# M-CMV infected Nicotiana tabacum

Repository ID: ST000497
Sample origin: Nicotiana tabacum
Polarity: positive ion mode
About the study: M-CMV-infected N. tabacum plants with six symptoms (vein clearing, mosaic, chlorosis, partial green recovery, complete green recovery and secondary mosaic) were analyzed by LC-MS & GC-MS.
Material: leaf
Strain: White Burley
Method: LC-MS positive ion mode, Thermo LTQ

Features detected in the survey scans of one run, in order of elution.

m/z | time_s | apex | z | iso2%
304.3 | 39 | 1.1e5 | 1 | -
263.2 | 39 | 8.2e4 | - | -
104.1 | 40 | 6.6e6 | 1 | 4
147.0 | 40 | 3.0e6 | - | -
134.0 | 40 | 9.3e5 | 1 | -
184.1 | 40 | 9.3e4 | - | -
320.9 | 40 | 1.4e5 | 1 | -
119.9 | 40 | 2.8e5 | 1 | 7
357.1 | 40 | 2.0e5 | 1 | -
202.0 | 40 | 1.7e5 | - | -
187.2 | 40 | 1.1e5 | - | -
339.3 | 40 | 1.0e5 | - | -
286.0 | 40 | 9.3e4 | - | -
148.0 | 41 | 2.0e6 | 1 | -
205.2 | 41 | 1.2e6 | 1 | -
188.0 | 41 | 1.9e5 | - | -
334.9 | 41 | 1.2e5 | 1 | -
356.3 | 41 | 1.0e5 | - | -
170.1 | 41 | 4.1e5 | - | -
204.3 | 41 | 2.5e5 | - | -
265.1 | 42 | 1.1e5 | 1 | -
162.9 | 42 | 3.8e5 | 1 | -
169.1 | 42 | 2.9e5 | - | -
114.1 | 42 | 1.7e5 | - | -
145.0 | 42 | 1.4e5 | - | -
325.0 | 42 | 1.0e5 | 1 | 5
180.1 | 42 | 8.3e4 | - | -
194.8 | 42 | 8.2e4 | - | -
198.0 | 43 | 1.4e6 | 1 | 2
309.3 | 43 | 1.8e5 | - | -
177.1 | 43 | 1.5e5 | - | -
136.9 | 43 | 3.5e5 | - | -
118.0 | 43 | 6.1e5 | 1 | -
310.2 | 43 | 9.8e4 | 1 | 5
100.0 | 43 | 8.4e4 | - | -
154.1 | 44 | 2.5e5 | 1 | -
138.0 | 44 | 2.3e5 | 1 | -
357.4 | 44 | 2.2e5 | 1 | 5
160.1 | 44 | 1.5e5 | - | -
179.2 | 44 | 1.2e5 | - | -
